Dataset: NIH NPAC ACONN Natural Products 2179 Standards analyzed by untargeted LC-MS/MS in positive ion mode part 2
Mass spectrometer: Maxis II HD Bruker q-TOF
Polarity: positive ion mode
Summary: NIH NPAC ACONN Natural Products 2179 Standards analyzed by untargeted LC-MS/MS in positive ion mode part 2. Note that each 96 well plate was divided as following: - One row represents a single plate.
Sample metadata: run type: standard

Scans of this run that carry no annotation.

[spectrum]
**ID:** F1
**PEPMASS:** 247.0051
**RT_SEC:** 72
m/z (Th), Rel. Int.
90.903, 11
125.001, 10
140.995, 26
143.011, 53
143.982, 40
153.894, 31
159.007, 100
168.917, 23
168.990, 31
171.905, 62
173.899, 13
186.930, 61
187.003, 72
189.913, 15

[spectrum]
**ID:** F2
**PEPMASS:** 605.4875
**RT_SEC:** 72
m/z (Th), Rel. Int.
150.952, 8
152.947, 59
170.957, 100
188.969, 17
190.965, 8
247.937, 9
536.482, 14
544.490, 9
545.490, 66
545.995, 31
546.486, 13
565.976, 14
566.495, 9
575.491, 23

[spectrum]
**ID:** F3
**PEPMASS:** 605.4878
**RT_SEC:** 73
m/z (Th), Rel. Int.
152.947, 40
155.934, 20
170.958, 100
172.952, 8
173.948, 9
188.969, 18
321.925, 11
489.488, 9
536.485, 10
545.487, 62
545.990, 27
546.496, 10
565.968, 12
575.485, 37

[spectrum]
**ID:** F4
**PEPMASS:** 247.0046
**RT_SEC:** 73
m/z (Th), Rel. Int.
90.903, 28
97.007, 13
125.002, 29
140.997, 24
143.011, 46
143.984, 33
153.894, 35
159.007, 100
168.917, 32
168.993, 23
171.905, 39
171.978, 12
186.928, 83
187.002, 78

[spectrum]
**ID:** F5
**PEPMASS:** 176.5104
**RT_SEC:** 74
m/z (Th), Rel. Int.
76.998, 8
77.987, 4
86.003, 36
86.993, 11
95.009, 100
96.004, 12
97.004, 5
104.014, 43
105.013, 4
107.002, 5
116.006, 30
118.001, 4
125.012, 16
146.008, 20

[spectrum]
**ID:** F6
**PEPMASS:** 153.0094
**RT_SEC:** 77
m/z (Th), Rel. Int.
78.996, 23
88.992, 12
90.947, 13
97.006, 100
100.997, 10
101.013, 22
104.994, 21
109.014, 11
110.018, 35
118.016, 10
122.968, 15
123.008, 24
140.981, 25
141.013, 22

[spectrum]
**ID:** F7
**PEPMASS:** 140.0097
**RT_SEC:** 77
m/z (Th), Rel. Int.
78.996, 6
80.986, 6
88.993, 28
90.991, 6
97.007, 100
99.001, 25
100.999, 9
109.941, 7
110.009, 18
111.960, 6
122.969, 6
124.965, 17
125.002, 17

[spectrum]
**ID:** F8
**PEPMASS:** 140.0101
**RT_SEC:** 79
m/z (Th), Rel. Int.
78.999, 100
80.990, 14
88.994, 56
97.008, 91
99.004, 51
100.997, 37
106.954, 7
109.011, 10
110.011, 21
115.015, 13
116.968, 12
119.013, 11
124.965, 71
129.965, 14

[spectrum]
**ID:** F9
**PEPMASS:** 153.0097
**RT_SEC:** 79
m/z (Th), Rel. Int.
78.996, 25
97.007, 100
101.016, 17
104.996, 18
108.990, 9
109.009, 16
110.020, 13
118.016, 11
123.007, 16
124.002, 8
139.004, 21
140.982, 27
141.017, 39
141.988, 12

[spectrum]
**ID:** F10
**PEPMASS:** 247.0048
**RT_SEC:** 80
m/z (Th), Rel. Int.
90.903, 32
108.913, 35
125.001, 22
140.996, 36
143.011, 72
143.984, 42
153.892, 37
159.008, 100
168.917, 22
168.993, 50
171.903, 54
186.928, 83
187.003, 70
189.909, 9

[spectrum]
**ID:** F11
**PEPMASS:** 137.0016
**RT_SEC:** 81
m/z (Th), Rel. Int.
75.926, 6
77.987, 13
86.002, 19
86.993, 56
87.021, 5
87.991, 12
95.008, 100
96.000, 61
97.005, 17
98.019, 4
104.016, 25
116.005, 29
118.946, 5
125.011, 13

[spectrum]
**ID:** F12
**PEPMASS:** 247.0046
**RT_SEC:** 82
m/z (Th), Rel. Int.
90.904, 13
108.914, 10
140.994, 18
143.013, 56
143.984, 35
153.894, 16
159.007, 100
168.918, 25
168.991, 27
171.903, 38
186.929, 74
187.004, 47
189.919, 22
191.918, 7

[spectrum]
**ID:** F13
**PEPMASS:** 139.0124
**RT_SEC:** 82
m/z (Th), Rel. Int.
78.996, 39
79.020, 16
79.970, 6
88.989, 24
94.996, 7
96.006, 10
97.007, 100
98.016, 7
99.003, 15
104.956, 13
109.010, 35
122.968, 13
123.012, 6
136.968, 6

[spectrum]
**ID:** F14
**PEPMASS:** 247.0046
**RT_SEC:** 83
m/z (Th), Rel. Int.
97.012, 10
124.998, 15
140.997, 25
143.012, 52
143.984, 45
153.894, 32
159.006, 100
168.918, 18
168.990, 35
171.906, 44
171.976, 8
186.929, 52
187.002, 71
204.939, 9

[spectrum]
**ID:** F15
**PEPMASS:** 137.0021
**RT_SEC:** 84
m/z (Th), Rel. Int.
77.989, 26
78.995, 16
86.004, 22
86.992, 48
87.926, 7
88.000, 23
95.009, 92
95.999, 100
97.005, 25
104.015, 51
108.018, 7
116.007, 23
121.915, 11
125.012, 10

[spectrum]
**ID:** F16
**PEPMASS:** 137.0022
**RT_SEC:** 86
m/z (Th), Rel. Int.
77.000, 14
77.988, 21
86.002, 26
86.992, 76
87.997, 8
90.897, 7
94.946, 6
95.009, 100
95.998, 49
97.007, 14
101.996, 8
102.954, 9
104.015, 21
116.994, 9

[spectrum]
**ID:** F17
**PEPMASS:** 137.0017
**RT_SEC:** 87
m/z (Th), Rel. Int.
73.979, 5
77.987, 16
86.001, 19
86.992, 100
87.994, 12
95.010, 79
95.075, 6
95.998, 88
96.991, 5
97.006, 14
104.015, 31
108.011, 8
116.007, 30
120.959, 6

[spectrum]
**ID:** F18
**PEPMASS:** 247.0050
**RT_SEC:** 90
m/z (Th), Rel. Int.
90.903, 15
125.001, 24
125.975, 12
140.997, 21
143.013, 47
143.983, 34
153.890, 14
159.008, 100
168.917, 44
168.991, 50
171.904, 27
186.929, 62
187.002, 74
189.919, 16

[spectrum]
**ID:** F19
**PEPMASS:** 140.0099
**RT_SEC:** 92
m/z (Th), Rel. Int.
78.995, 26
80.994, 9
95.999, 7
97.007, 100
99.004, 46
105.968, 8
110.987, 9
115.015, 11
116.961, 10
117.014, 7
118.983, 9
124.966, 12
125.974, 20
126.977, 9

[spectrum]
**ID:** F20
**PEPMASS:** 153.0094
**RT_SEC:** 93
m/z (Th), Rel. Int.
78.997, 32
97.007, 100
101.014, 18
104.996, 26
109.015, 8
118.016, 17
123.008, 22
127.001, 15
132.013, 10
138.998, 9
140.979, 18
141.013, 20
141.987, 15
150.967, 9

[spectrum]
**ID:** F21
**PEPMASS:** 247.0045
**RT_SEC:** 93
m/z (Th), Rel. Int.
90.903, 21
125.000, 10
126.924, 9
140.996, 12
143.011, 66
143.983, 20
153.894, 16
159.006, 100
168.916, 28
168.991, 41
171.906, 56
186.927, 82
187.002, 70
204.937, 11

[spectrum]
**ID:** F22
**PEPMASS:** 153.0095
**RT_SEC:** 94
m/z (Th), Rel. Int.
78.997, 26
88.992, 12
90.972, 13
97.008, 100
104.959, 9
104.995, 20
108.959, 11
108.989, 14
109.012, 12
110.020, 32
123.008, 27
139.002, 8
140.979, 29
141.015, 25

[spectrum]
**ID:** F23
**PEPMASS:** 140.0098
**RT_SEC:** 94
m/z (Th), Rel. Int.
78.979, 9
78.997, 34
86.994, 9
97.008, 100
99.003, 35
106.871, 14
106.961, 18
110.006, 10
117.016, 9
122.968, 9
124.841, 8
124.967, 57
125.002, 11
125.976, 9

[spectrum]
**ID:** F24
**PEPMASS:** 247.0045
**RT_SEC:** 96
m/z (Th), Rel. Int.
90.903, 13
125.002, 34
140.996, 15
143.013, 51
143.982, 34
153.893, 25
159.006, 100
161.992, 8
168.918, 31
168.991, 29
171.904, 45
186.929, 64
187.001, 72
189.916, 11

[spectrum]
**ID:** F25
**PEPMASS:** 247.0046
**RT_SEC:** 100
m/z (Th), Rel. Int.
90.903, 38
108.913, 20
125.001, 28
140.995, 22
143.013, 54
143.985, 16
153.893, 36
159.007, 100
168.920, 15
168.992, 46
171.905, 48
186.927, 66
187.002, 58
189.914, 13

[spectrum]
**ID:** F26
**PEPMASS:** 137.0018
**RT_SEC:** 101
m/z (Th), Rel. Int.
72.990, 4
76.998, 6
77.987, 35
86.003, 27
86.993, 43
87.998, 6
94.859, 4
95.009, 100
96.000, 62
102.951, 4
104.014, 37
108.982, 4
115.866, 5
125.013, 10

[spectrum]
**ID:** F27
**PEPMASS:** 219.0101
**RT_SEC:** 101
m/z (Th), Rel. Int.
78.998, 5
97.007, 13
97.029, 5
98.958, 4
99.005, 7
122.985, 10
125.937, 4
125.975, 8
140.997, 11
143.984, 45
158.952, 6
159.007, 100
177.018, 4
219.009, 12

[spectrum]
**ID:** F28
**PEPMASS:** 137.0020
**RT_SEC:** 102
m/z (Th), Rel. Int.
76.995, 4
77.984, 17
86.003, 25
86.993, 60
87.996, 9
95.010, 100
95.999, 51
96.988, 5
97.006, 8
104.014, 16
108.011, 8
118.933, 5
118.950, 4
125.010, 10

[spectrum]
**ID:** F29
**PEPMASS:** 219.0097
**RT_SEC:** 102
m/z (Th), Rel. Int.
78.995, 4
79.021, 6
125.971, 3
129.002, 4
140.996, 14
143.933, 3
143.983, 25
145.985, 7
155.948, 3
159.008, 100
161.001, 3
203.981, 3
219.010, 9

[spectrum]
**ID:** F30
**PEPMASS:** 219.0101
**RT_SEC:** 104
m/z (Th), Rel. Int.
97.009, 7
99.001, 6
110.986, 4
122.987, 8
126.999, 5
140.996, 22
142.078, 5
143.931, 6
143.984, 49
157.012, 7
158.953, 16
159.007, 100
200.992, 7
219.009, 13

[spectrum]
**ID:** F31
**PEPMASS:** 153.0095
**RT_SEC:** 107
m/z (Th), Rel. Int.
78.996, 33
87.906, 13
90.980, 16
97.008, 100
101.015, 21
104.995, 26
106.975, 12
108.990, 17
109.012, 19
110.020, 14
114.005, 10
123.007, 22
141.016, 26
141.988, 19

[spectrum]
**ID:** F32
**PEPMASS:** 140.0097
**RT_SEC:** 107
m/z (Th), Rel. Int.
78.996, 49
80.992, 40
88.004, 13
88.992, 55
96.973, 14
97.006, 100
99.000, 68
104.958, 28
110.008, 14
119.013, 14
122.979, 16
123.996, 11
124.962, 14
126.981, 12

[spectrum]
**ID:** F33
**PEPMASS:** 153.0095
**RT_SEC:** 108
m/z (Th), Rel. Int.
78.996, 20
79.020, 9
97.008, 100
101.015, 32
104.993, 11
106.972, 7
108.989, 9
110.022, 10
123.011, 8
123.978, 10
139.003, 9
140.980, 15
141.015, 30
141.990, 16

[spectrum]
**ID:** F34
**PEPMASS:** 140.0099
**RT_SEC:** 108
m/z (Th), Rel. Int.
77.952, 6
78.994, 15
79.025, 5
79.978, 7
80.991, 6
93.982, 9
97.007, 100
99.004, 21
114.984, 5
116.996, 5
124.968, 18
125.959, 6
127.952, 6
134.000, 7

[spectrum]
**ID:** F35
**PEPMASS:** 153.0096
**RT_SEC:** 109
m/z (Th), Rel. Int.
78.998, 26
90.979, 7
97.008, 100
101.014, 10
104.956, 8
104.995, 15
108.989, 13
110.018, 30
118.017, 7
123.007, 10
127.002, 6
139.001, 14
140.980, 25
141.018, 7

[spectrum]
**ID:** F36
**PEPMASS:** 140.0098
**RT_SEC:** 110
m/z (Th), Rel. Int.
78.998, 20
79.017, 7
79.981, 10
90.984, 20
93.985, 8
97.007, 93
99.005, 100
101.998, 7
110.008, 8
117.013, 10
122.971, 7
122.989, 5
124.966, 21
127.956, 20

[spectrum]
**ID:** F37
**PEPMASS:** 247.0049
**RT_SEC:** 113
m/z (Th), Rel. Int.
90.903, 13
108.913, 11
125.001, 18
140.995, 14
143.011, 37
143.984, 27
153.892, 24
159.007, 100
168.918, 26
168.993, 28
171.904, 48
186.929, 36
187.001, 49
189.918, 9

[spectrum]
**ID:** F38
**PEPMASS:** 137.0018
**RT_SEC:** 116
m/z (Th), Rel. Int.
77.986, 20
86.003, 17
86.993, 49
87.998, 7
95.010, 100
95.997, 51
96.996, 4
99.000, 3
102.952, 4
104.016, 55
105.004, 7
107.989, 5
116.006, 21
125.010, 6

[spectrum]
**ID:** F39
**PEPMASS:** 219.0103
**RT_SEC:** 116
m/z (Th), Rel. Int.
79.020, 6
80.992, 5
95.009, 4
118.988, 4
125.969, 6
140.997, 15
143.931, 10
143.984, 44
153.118, 4
156.998, 5
158.955, 14
159.007, 100
161.001, 5
206.974, 5

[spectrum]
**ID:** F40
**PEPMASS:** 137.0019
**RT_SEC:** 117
m/z (Th), Rel. Int.
77.988, 40
86.004, 13
86.993, 62
92.049, 4
95.010, 43
95.999, 100
96.921, 4
97.002, 13
99.006, 7
104.015, 43
105.010, 5
108.009, 7
116.005, 23
125.009, 13

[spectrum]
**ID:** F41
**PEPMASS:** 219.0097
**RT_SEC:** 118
m/z (Th), Rel. Int.
91.052, 5
119.920, 6
120.004, 5
122.985, 9
140.997, 12
143.985, 58
145.972, 5
157.012, 5
158.956, 13
159.006, 100
198.976, 5
201.000, 11
213.019, 5
219.010, 14

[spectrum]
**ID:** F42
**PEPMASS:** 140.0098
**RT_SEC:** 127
m/z (Th), Rel. Int.
78.996, 83
80.992, 14
88.947, 14
88.996, 13
90.991, 12
97.006, 100
99.004, 84
104.952, 14
106.956, 28
108.993, 12
124.968, 53
128.956, 15
131.997, 12
135.012, 12

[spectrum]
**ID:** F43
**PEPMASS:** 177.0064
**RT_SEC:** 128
m/z (Th), Rel. Int.
76.997, 8
86.002, 22
86.995, 16
95.009, 100
96.006, 22
97.003, 10
104.015, 51
105.011, 9
116.006, 14
117.004, 17
118.002, 8
125.012, 19
146.008, 7
147.005, 7

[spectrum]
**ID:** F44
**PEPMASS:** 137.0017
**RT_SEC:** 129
m/z (Th), Rel. Int.
76.998, 6
77.986, 9
78.983, 5
86.003, 26
86.993, 59
95.008, 100
95.998, 71
96.997, 7
102.953, 11
104.014, 76
109.987, 8
116.004, 12
120.962, 5
125.012, 8

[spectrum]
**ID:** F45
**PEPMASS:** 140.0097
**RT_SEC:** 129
m/z (Th), Rel. Int.
78.996, 43
79.024, 11
88.992, 42
96.913, 11
97.007, 100
99.004, 77
104.960, 17
105.968, 14
106.990, 11
108.967, 21
111.004, 12
117.012, 31
124.968, 24
127.955, 12

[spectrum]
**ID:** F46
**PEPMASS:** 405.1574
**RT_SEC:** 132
m/z (Th), Rel. Int.
79.020, 100
80.024, 4
91.054, 15
105.069, 4
117.070, 4
119.085, 5
121.065, 19
123.081, 9
132.059, 10
133.064, 5
147.080, 38
149.097, 15
165.091, 83
166.094, 7

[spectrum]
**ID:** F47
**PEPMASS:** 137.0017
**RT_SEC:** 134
m/z (Th), Rel. Int.
76.979, 5
76.997, 8
77.986, 43
78.044, 3
86.002, 35
86.993, 86
87.998, 9
95.010, 97
95.999, 100
97.005, 15
104.014, 74
116.008, 12
117.969, 5
125.012, 8

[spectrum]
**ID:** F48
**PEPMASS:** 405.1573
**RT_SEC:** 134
m/z (Th), Rel. Int.
79.020, 100
87.042, 9
91.053, 16
115.053, 11
121.064, 53
123.080, 30
135.083, 15
147.080, 50
149.094, 28
159.010, 11
165.094, 80
166.092, 26
257.162, 10
301.077, 14

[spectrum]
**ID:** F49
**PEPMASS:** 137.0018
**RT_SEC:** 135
m/z (Th), Rel. Int.
77.952, 5
77.987, 26
78.991, 5
86.003, 26
86.993, 74
95.009, 100
95.997, 52
97.005, 9
98.895, 5
99.005, 5
100.981, 8
104.015, 32
116.006, 20
120.965, 7

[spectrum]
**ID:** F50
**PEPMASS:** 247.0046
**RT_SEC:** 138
m/z (Th), Rel. Int.
90.904, 18
108.915, 9
125.000, 9
140.996, 24
143.012, 35
143.985, 18
153.895, 20
159.008, 100
168.917, 35
168.993, 26
171.904, 39
186.929, 60
187.002, 60
189.916, 19

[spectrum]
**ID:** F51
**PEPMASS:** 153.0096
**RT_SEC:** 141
m/z (Th), Rel. Int.
78.995, 65
90.949, 17
97.009, 100
101.013, 31
104.994, 66
108.990, 30
110.018, 29
122.970, 26
123.006, 38
123.976, 26
138.999, 14
140.982, 39
141.014, 32
141.987, 32

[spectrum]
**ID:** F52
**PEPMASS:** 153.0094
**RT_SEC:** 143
m/z (Th), Rel. Int.
78.996, 84
88.992, 15
97.007, 100
101.012, 23
101.097, 12
104.996, 28
106.974, 15
108.990, 21
109.011, 21
123.011, 47
138.993, 14
140.980, 37
141.017, 90
141.988, 21

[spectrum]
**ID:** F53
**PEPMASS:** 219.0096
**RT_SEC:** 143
m/z (Th), Rel. Int.
97.005, 4
99.004, 10
125.970, 9
127.010, 5
140.994, 18
143.933, 5
143.983, 34
145.980, 6
158.955, 16
159.008, 100
160.980, 6
168.947, 5
178.949, 4
201.001, 9

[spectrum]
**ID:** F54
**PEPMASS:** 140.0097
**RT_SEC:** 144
m/z (Th), Rel. Int.
78.996, 61
80.991, 40
96.992, 26
97.010, 100
99.004, 63
101.997, 13
107.963, 11
110.007, 12
119.015, 11
124.966, 29
125.979, 11
126.986, 10
127.951, 11
129.972, 26

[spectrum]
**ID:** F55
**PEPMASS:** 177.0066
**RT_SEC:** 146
m/z (Th), Rel. Int.
76.998, 8
86.003, 31
86.995, 15
87.998, 5
95.009, 100
96.005, 25
97.003, 7
104.015, 54
105.013, 5
116.006, 24
117.003, 13
125.011, 11
126.011, 6
147.005, 12

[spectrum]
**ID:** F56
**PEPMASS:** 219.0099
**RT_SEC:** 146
m/z (Th), Rel. Int.
91.055, 5
93.077, 5
97.005, 7
99.002, 12
116.951, 6
122.989, 6
140.996, 36
143.924, 7
143.983, 60
144.970, 9
158.950, 17
159.006, 100
177.094, 5
200.995, 7

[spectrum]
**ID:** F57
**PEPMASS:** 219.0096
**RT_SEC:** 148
m/z (Th), Rel. Int.
119.932, 5
124.930, 5
137.947, 6
140.997, 17
142.975, 6
143.983, 40
145.977, 15
150.951, 9
158.954, 10
159.007, 100
160.997, 9
168.949, 6
201.001, 6
219.010, 13

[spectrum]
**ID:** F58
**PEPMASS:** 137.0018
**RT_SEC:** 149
m/z (Th), Rel. Int.
77.001, 7
78.014, 6
86.002, 37
86.992, 68
87.995, 15
95.008, 100
95.998, 63
97.004, 12
102.954, 7
104.016, 41
108.009, 10
116.006, 15
120.964, 8
125.014, 6

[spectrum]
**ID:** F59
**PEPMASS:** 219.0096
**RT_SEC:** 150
m/z (Th), Rel. Int.
95.007, 6
99.002, 4
115.057, 4
125.972, 8
140.995, 20
141.997, 5
143.933, 10
143.982, 34
158.953, 17
159.007, 100
178.938, 4
179.039, 4
202.929, 4
219.012, 14

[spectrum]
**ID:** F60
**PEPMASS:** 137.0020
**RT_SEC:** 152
m/z (Th), Rel. Int.
77.000, 19
77.987, 17
86.003, 24
86.969, 5
86.992, 98
87.927, 8
87.997, 6
95.009, 100
95.999, 77
97.004, 7
99.005, 7
104.014, 59
116.007, 14
129.007, 8

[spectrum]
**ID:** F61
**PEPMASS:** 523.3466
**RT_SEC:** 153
m/z (Th), Rel. Int.
81.069, 32
93.071, 51
95.085, 61
107.086, 53
109.101, 60
121.102, 32
123.117, 52
133.101, 38
137.134, 31
163.148, 30
289.253, 98
295.267, 29
307.262, 100
325.274, 39

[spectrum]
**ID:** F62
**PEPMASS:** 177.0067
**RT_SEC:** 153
m/z (Th), Rel. Int.
86.003, 30
86.998, 17
95.010, 100
96.005, 34
97.001, 5
104.015, 49
105.013, 12
108.994, 4
116.005, 20
117.004, 12
118.001, 12
125.011, 12
126.007, 8
147.006, 11

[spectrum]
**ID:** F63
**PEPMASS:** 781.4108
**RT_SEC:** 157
m/z (Th), Rel. Int.
159.085, 21
196.095, 18
199.112, 19
209.133, 21
225.125, 23
267.173, 28
295.170, 76
296.166, 27
313.184, 100
314.181, 24
373.202, 27
391.216, 20
704.306, 43
704.811, 53

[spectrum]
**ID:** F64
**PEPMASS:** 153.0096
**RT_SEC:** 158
m/z (Th), Rel. Int.
78.996, 22
90.980, 31
97.006, 100
101.014, 17
104.956, 14
104.995, 44
118.016, 16
122.969, 28
123.005, 14
132.018, 17
139.001, 21
140.980, 38
141.017, 42
143.978, 17

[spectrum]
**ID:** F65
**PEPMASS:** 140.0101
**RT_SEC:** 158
m/z (Th), Rel. Int.
76.961, 5
78.997, 13
80.980, 8
88.990, 6
90.989, 6
97.007, 100
99.003, 59
108.965, 5
109.012, 12
117.019, 6
120.993, 7
122.969, 7
124.963, 7
125.976, 11

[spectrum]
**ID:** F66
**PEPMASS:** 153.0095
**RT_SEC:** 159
m/z (Th), Rel. Int.
72.940, 8
78.995, 28
79.019, 8
97.008, 100
101.013, 24
104.957, 8
104.995, 7
108.989, 10
118.016, 17
122.971, 9
123.006, 17
140.978, 23
141.019, 11
143.950, 6

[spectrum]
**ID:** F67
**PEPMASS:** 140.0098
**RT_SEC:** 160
m/z (Th), Rel. Int.
76.961, 16
78.958, 26
78.997, 57
80.990, 20
88.989, 19
97.008, 100
98.006, 12
99.001, 80
102.995, 21
109.001, 16
117.954, 19
122.933, 15
122.952, 17
125.972, 25

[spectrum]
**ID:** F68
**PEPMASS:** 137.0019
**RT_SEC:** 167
m/z (Th), Rel. Int.
77.987, 42
86.004, 47
86.992, 96
87.927, 16
95.009, 72
95.998, 100
96.972, 8
97.002, 32
104.015, 29
105.045, 8
107.002, 10
108.013, 11
116.005, 11
125.015, 29

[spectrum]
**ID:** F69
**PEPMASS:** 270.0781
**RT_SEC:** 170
m/z (Th), Rel. Int.
86.004, 54
95.009, 100
104.017, 33
116.006, 85
116.968, 23
125.010, 26
134.978, 68
142.036, 26
152.989, 73
170.070, 40
171.041, 22
219.074, 35
231.003, 22
231.071, 42

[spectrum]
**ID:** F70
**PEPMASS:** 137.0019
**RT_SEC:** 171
m/z (Th), Rel. Int.
77.985, 5
78.995, 5
86.004, 25
86.993, 69
87.997, 9
95.009, 100
95.999, 86
97.008, 18
102.954, 4
103.988, 6
104.016, 32
109.987, 9
116.008, 12
120.966, 4

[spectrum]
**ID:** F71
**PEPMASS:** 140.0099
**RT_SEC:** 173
m/z (Th), Rel. Int.
78.998, 69
80.993, 31
97.009, 100
98.005, 21
99.003, 64
105.013, 16
110.009, 16
117.011, 30
118.000, 16
119.016, 14
119.993, 14
124.966, 15
127.973, 21
131.993, 22

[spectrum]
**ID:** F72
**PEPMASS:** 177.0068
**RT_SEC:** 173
m/z (Th), Rel. Int.
76.996, 6
86.003, 38
86.995, 13
95.010, 100
96.006, 38
97.000, 12
104.013, 49
105.012, 20
116.006, 25
117.003, 11
117.999, 6
125.010, 14
126.008, 9
147.005, 8

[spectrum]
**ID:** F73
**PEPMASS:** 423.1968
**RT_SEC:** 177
m/z (Th), Rel. Int.
98.977, 79
107.082, 13
109.099, 15
116.985, 30
131.087, 20
133.101, 14
134.997, 37
161.132, 21
173.136, 13
176.991, 95
195.000, 100
201.166, 22
213.008, 28
237.014, 46

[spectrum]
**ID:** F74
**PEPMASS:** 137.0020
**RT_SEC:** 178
m/z (Th), Rel. Int.
77.988, 18
86.004, 29
86.992, 62
87.994, 9
95.009, 100
95.999, 74
97.002, 5
104.015, 41
106.999, 4
108.011, 10
116.007, 14
117.001, 7
118.949, 8
125.013, 12

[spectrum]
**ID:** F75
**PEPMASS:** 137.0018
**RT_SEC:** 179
m/z (Th), Rel. Int.
73.978, 5
76.998, 9
77.986, 16
86.003, 23
86.993, 63
87.995, 12
95.009, 100
95.998, 69
97.004, 21
104.014, 37
108.010, 6
116.006, 18
116.995, 6
125.011, 21

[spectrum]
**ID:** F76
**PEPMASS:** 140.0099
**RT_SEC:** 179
m/z (Th), Rel. Int.
78.992, 8
79.981, 23
80.992, 18
88.992, 36
95.027, 9
97.008, 100
97.995, 10
99.002, 13
102.971, 10
106.993, 11
110.003, 11
117.998, 9
124.965, 18
125.002, 10

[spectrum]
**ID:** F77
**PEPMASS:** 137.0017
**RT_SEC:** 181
m/z (Th), Rel. Int.
76.996, 7
77.987, 23
86.003, 32
86.992, 47
87.928, 6
95.009, 100
95.999, 76
97.005, 10
104.014, 53
105.002, 5
109.991, 7
116.007, 16
116.994, 6
125.012, 8

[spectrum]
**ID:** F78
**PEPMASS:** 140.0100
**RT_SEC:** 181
m/z (Th), Rel. Int.
78.997, 18
79.021, 12
80.992, 14
96.000, 18
97.008, 92
99.004, 100
101.990, 18
104.956, 12
104.992, 12
105.015, 18
108.973, 11
124.964, 78
125.970, 15
134.959, 12

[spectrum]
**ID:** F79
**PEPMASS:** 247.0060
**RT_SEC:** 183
m/z (Th), Rel. Int.
90.903, 26
108.915, 8
125.001, 16
140.995, 17
143.012, 55
143.985, 45
153.894, 58
159.007, 100
168.917, 32
168.992, 36
171.906, 64
186.929, 77
187.002, 75
189.912, 13

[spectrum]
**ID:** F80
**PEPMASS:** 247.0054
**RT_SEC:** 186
m/z (Th), Rel. Int.
90.903, 23
125.001, 25
125.973, 13
140.997, 18
143.012, 41
143.983, 42
153.893, 42
159.007, 100
168.918, 33
168.989, 45
171.905, 55
186.929, 53
187.001, 77
189.913, 12

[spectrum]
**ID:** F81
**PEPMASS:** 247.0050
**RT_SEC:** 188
m/z (Th), Rel. Int.
109.977, 7
125.002, 29
125.975, 9
140.995, 20
143.012, 50
143.983, 25
153.895, 31
159.007, 100
168.917, 26
168.992, 32
171.903, 61
186.929, 49
187.002, 43
189.914, 19

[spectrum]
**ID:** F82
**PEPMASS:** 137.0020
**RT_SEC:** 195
m/z (Th), Rel. Int.
74.974, 9
76.999, 5
77.987, 61
86.003, 17
86.993, 49
95.008, 100
95.999, 56
97.996, 6
99.006, 11
99.108, 5
104.015, 44
118.951, 6
119.037, 4
125.008, 5

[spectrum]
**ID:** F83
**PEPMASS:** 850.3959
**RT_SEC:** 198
m/z (Th), Rel. Int.
227.107, 17
251.144, 19
255.100, 19
269.155, 44
279.140, 34
297.150, 100
298.153, 17
307.135, 21
325.144, 46
339.160, 85
340.163, 17
357.171, 30
399.183, 76
644.259, 16

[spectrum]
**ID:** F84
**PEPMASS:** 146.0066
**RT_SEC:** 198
m/z (Th), Rel. Int.
70.955, 12
72.937, 25
77.983, 15
86.000, 21
86.994, 34
88.970, 13
90.946, 16
91.948, 13
95.009, 23
96.000, 38
104.014, 100
109.988, 11
116.007, 17
134.919, 26

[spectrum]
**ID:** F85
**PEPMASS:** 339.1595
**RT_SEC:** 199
m/z (Th), Rel. Int.
101.951, 28
211.079, 34
212.084, 29
227.109, 100
237.095, 53
239.108, 35
250.094, 30
251.144, 31
255.106, 37
265.123, 44
269.155, 61
297.150, 67
307.133, 45
339.155, 54

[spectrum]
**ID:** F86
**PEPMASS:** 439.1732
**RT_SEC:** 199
m/z (Th), Rel. Int.
93.074, 3
98.975, 3
137.094, 3
137.111, 3
200.027, 4
208.969, 4
222.104, 3
237.090, 5
255.094, 5
317.119, 4
362.125, 3
379.155, 12
387.264, 4
439.174, 100

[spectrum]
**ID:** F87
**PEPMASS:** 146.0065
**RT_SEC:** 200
m/z (Th), Rel. Int.
70.957, 21
77.987, 16
86.003, 41
86.991, 63
95.009, 100
95.997, 54
97.001, 20
104.015, 61
116.911, 22
118.906, 12
125.008, 14
125.937, 13
134.921, 40
136.932, 13

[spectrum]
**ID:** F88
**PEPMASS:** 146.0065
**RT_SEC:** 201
m/z (Th), Rel. Int.
77.986, 16
86.005, 30
86.993, 70
90.947, 29
95.009, 100
96.000, 74
98.966, 23
98.997, 12
104.013, 100
108.958, 23
116.007, 24
116.911, 14
117.916, 11
135.926, 12

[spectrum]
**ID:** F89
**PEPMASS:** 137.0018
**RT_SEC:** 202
m/z (Th), Rel. Int.
73.977, 5
77.990, 14
86.003, 35
86.993, 83
87.923, 5
87.998, 7
95.009, 77
95.999, 100
97.003, 16
99.004, 11
102.953, 9
104.014, 55
105.004, 11
106.999, 5

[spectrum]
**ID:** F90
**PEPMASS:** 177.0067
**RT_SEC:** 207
m/z (Th), Rel. Int.
76.999, 7
86.003, 32
86.993, 10
87.996, 8
95.009, 100
96.006, 32
97.006, 16
104.015, 53
105.011, 15
116.006, 35
117.002, 17
118.002, 14
125.011, 14
147.006, 15

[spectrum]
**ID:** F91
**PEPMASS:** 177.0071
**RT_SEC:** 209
m/z (Th), Rel. Int.
86.003, 33
86.996, 16
87.992, 7
95.009, 100
96.007, 36
97.004, 8
104.014, 45
105.013, 14
107.001, 11
116.006, 29
117.005, 13
118.001, 10
125.010, 9
147.005, 10
